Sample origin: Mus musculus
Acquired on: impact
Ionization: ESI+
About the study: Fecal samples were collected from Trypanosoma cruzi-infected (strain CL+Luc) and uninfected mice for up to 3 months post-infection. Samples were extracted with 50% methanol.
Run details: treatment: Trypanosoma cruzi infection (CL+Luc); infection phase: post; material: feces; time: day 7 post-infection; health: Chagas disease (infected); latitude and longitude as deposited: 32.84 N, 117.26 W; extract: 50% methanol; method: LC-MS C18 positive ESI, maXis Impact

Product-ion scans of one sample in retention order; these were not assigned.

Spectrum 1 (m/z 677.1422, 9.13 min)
MAIN PEAKS, >25%: [87.049, 89.065, 99.086, 115.080, 117.096, 133.091, 157.127, 175.137, 177.117, 233.177]
OTHER PEAKS, <25%: [166.094, 291.218, 389.254, 393.210, 419.260, 447.293, 505.331, 535.348]

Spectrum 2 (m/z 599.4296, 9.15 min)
MAIN PEAKS, >25%: [89.065, 99.085, 115.082, 117.096, 175.137, 233.176, 313.200, 331.212, 363.199, 380.251, 389.253, 447.295, 448.299, 479.283, 505.337, 537.324, 563.375, 595.368]

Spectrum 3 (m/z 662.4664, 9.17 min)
MAIN PEAKS, >25%: [87.049, 89.065, 117.095, 133.091, 144.081, 175.136, 177.116, 233.178, 447.296, 477.303, 505.331, 563.372, 621.411, 659.436, 659.693, 659.943]
OTHER PEAKS, <25%: [349.185, 389.246]

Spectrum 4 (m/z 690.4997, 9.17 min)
MAIN PEAKS, >25%: [99.086, 117.095, 133.090, 157.126, 175.137, 177.115, 233.178, 389.252, 447.293, 505.326, 621.411, 688.109, 688.444, 688.782]
OTHER PEAKS, <25%: [87.049, 89.064, 115.080, 563.379]

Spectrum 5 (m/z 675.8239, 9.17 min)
MAIN PEAKS, >25%: [89.066, 99.085, 115.082, 117.096, 133.090, 157.126, 175.137, 389.250, 447.296, 505.331, 563.377, 621.422, 655.388]
OTHER PEAKS, <25%: [233.178, 331.213, 597.345, 673.431, 673.776]

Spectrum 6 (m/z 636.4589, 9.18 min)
MAIN PEAKS, >25%: [87.049, 99.086, 115.082, 117.095, 133.091, 157.126, 175.137, 363.163, 389.256, 447.296, 505.334, 563.375, 595.332, 633.155, 634.076, 634.150, 634.401, 634.751]

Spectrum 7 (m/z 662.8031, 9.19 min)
MAIN PEAKS, >25%: [87.049, 89.065, 99.086, 115.079, 117.096, 133.091, 157.129, 175.138, 177.116, 233.177, 389.251, 447.294, 505.327, 563.381, 659.948]
OTHER PEAKS, <25%: [103.043, 621.417, 659.703]

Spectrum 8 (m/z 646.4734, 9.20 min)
MAIN PEAKS, >25%: [87.050, 89.066, 99.085, 108.090, 115.078, 117.095, 133.091, 157.127, 175.137, 177.116, 233.176, 388.242, 419.267, 447.294, 609.383, 643.417, 644.755]
OTHER PEAKS, <25%: [563.378]

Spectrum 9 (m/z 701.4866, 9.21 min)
MAIN PEAKS, >25%: [87.051, 99.086, 108.091, 115.079, 117.096, 133.091, 157.126, 175.137, 177.116, 184.076, 233.180, 679.449, 698.454, 699.470, 699.981]
OTHER PEAKS, <25%: [89.064, 447.292, 698.972]

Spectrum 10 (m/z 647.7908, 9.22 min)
MAIN PEAKS, >25%: [87.050, 99.084, 115.081, 117.095, 133.090, 157.127, 175.137, 233.175, 389.251, 447.295, 505.339, 563.374, 621.418]
OTHER PEAKS, <25%: [89.064, 177.116, 331.211, 507.323, 625.376]

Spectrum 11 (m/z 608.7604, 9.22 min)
MAIN PEAKS, >25%: [87.050, 117.095, 157.126, 175.137, 233.178, 331.211, 333.159, 389.216, 389.260, 391.194, 439.257, 447.264, 447.295, 505.330, 507.280, 563.377, 565.321, 606.398]

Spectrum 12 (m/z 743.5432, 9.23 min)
MAIN PEAKS, >25%: [99.085, 115.081, 117.096, 157.126, 175.137, 186.129, 233.181, 389.255, 409.267, 438.292, 447.293, 467.309, 496.332, 505.334, 563.377, 621.416, 679.463, 737.505]

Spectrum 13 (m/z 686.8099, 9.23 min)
MAIN PEAKS, >25%: [87.049, 89.065, 99.086, 103.045, 115.080, 117.096, 133.090, 157.128, 175.137, 233.179, 447.293, 505.330, 664.435, 679.469, 683.444, 683.775, 683.948, 684.960]

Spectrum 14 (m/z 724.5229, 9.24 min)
MAIN PEAKS, >25%: [87.049, 99.085, 115.080, 117.095, 133.091, 175.136, 233.179, 389.251, 447.293, 505.339, 563.374, 621.419]
OTHER PEAKS, <25%: [89.065, 157.126, 177.115, 186.128, 331.211, 679.464]

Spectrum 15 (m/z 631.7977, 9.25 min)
MAIN PEAKS, >25%: [87.050, 99.086, 108.090, 115.078, 117.097, 133.090, 157.127, 166.091, 175.136, 177.116, 233.179, 299.066, 331.212, 389.251, 447.290, 505.333, 563.369, 630.077]

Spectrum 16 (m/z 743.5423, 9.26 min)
MAIN PEAKS, >25%: [99.085, 115.080, 117.095, 157.126, 175.138, 186.129, 233.177, 389.251, 409.269, 438.293, 447.294, 467.311, 496.331, 505.336, 563.378, 621.424, 679.462, 737.509]

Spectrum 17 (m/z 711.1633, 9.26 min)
MAIN PEAKS, >25%: [87.050, 89.065, 99.085, 115.080, 117.096, 133.091, 157.127, 175.136, 177.118, 233.178]
OTHER PEAKS, <25%: [137.112, 389.250, 403.254, 493.296, 623.392, 667.426, 708.125, 709.461]

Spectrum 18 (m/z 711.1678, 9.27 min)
MAIN PEAKS, >25%: [87.050, 89.065, 99.086, 115.079, 117.096, 133.090, 157.127, 175.137, 177.119, 233.178]
OTHER PEAKS, <25%: [103.045, 144.083, 166.095, 391.234, 449.274, 563.371, 708.126, 708.459]

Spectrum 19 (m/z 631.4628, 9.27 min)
MAIN PEAKS, >25%: [87.050, 115.082, 117.095, 133.090, 157.130, 175.136, 177.116, 233.179, 313.199, 349.187, 389.254, 407.231, 447.291, 505.335, 563.377, 621.419, 629.407, 629.745]

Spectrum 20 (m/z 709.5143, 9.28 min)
MAIN PEAKS, >25%: [87.050, 99.087, 115.080, 117.096, 133.091, 157.126, 175.137, 177.116, 233.179, 707.466]
OTHER PEAKS, <25%: [108.091, 151.091, 419.264, 505.337, 681.445, 706.983, 707.225, 707.795]

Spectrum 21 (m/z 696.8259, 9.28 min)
MAIN PEAKS, >25%: [87.051, 89.064, 108.091, 115.080, 117.096, 133.090, 157.126, 175.137, 177.115, 233.178, 389.251, 391.232, 653.415, 693.459, 693.795]
OTHER PEAKS, <25%: [99.086, 447.288, 651.426]

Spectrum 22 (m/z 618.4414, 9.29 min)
MAIN PEAKS, >25%: [87.049, 89.065, 99.086, 108.091, 115.079, 117.096, 133.090, 157.127, 175.136, 186.129, 233.179, 331.210, 371.242, 389.253, 447.294, 505.332, 563.379, 595.372]

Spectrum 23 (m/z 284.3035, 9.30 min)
MAIN PEAKS, >25%: [70.072, 83.093, 84.087, 266.288]

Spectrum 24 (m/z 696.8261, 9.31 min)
MAIN PEAKS, >25%: [87.050, 89.065, 99.086, 115.079, 117.096, 133.090, 157.127, 175.136, 177.117, 233.179]
OTHER PEAKS, <25%: [151.090, 361.222, 421.243, 435.260, 447.288, 505.333, 623.398, 651.431]

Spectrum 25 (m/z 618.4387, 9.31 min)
MAIN PEAKS, >25%: [99.087, 115.080, 117.096, 133.091, 157.127, 175.136, 233.180, 313.202, 363.201, 389.253, 425.262, 447.295, 505.337, 537.327, 563.381, 595.364, 615.068, 615.403]

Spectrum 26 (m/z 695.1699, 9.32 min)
MAIN PEAKS, >25%: [87.050, 89.065, 99.086, 117.096, 133.091, 157.127, 175.137, 177.117, 233.178]
OTHER PEAKS, <25%: [115.079, 347.208, 389.247, 447.292, 505.337, 565.365, 653.412, 692.781, 693.455]

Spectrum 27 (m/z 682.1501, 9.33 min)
MAIN PEAKS, >25%: [87.050, 89.065, 99.086, 115.080, 117.095, 133.090, 157.126, 175.137, 177.117, 233.180, 363.198, 447.291, 679.116, 679.450]
OTHER PEAKS, <25%: [463.292, 505.339, 521.334, 535.344]

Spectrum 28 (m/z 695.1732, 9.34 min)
MAIN PEAKS, >25%: [87.050, 89.065, 99.086, 115.080, 117.096, 133.091, 157.127, 175.138, 233.178, 389.254, 447.293, 505.336, 563.377, 692.782, 693.118, 693.454]
OTHER PEAKS, <25%: [549.362, 621.420]

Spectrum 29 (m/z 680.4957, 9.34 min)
MAIN PEAKS, >25%: [99.086, 115.080, 117.096, 133.091, 157.127, 175.137, 177.116, 447.289, 677.410]
OTHER PEAKS, <25%: [87.049, 89.065, 108.091, 419.261, 505.336, 563.379, 621.418, 637.420, 678.782]

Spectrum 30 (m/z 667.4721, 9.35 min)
MAIN PEAKS, >25%: [87.050, 89.065, 99.085, 115.080, 117.095, 133.090, 157.127, 175.136, 177.115, 233.180, 389.255]
OTHER PEAKS, <25%: [447.291, 477.293, 505.340, 563.376, 609.396, 621.417, 664.436]
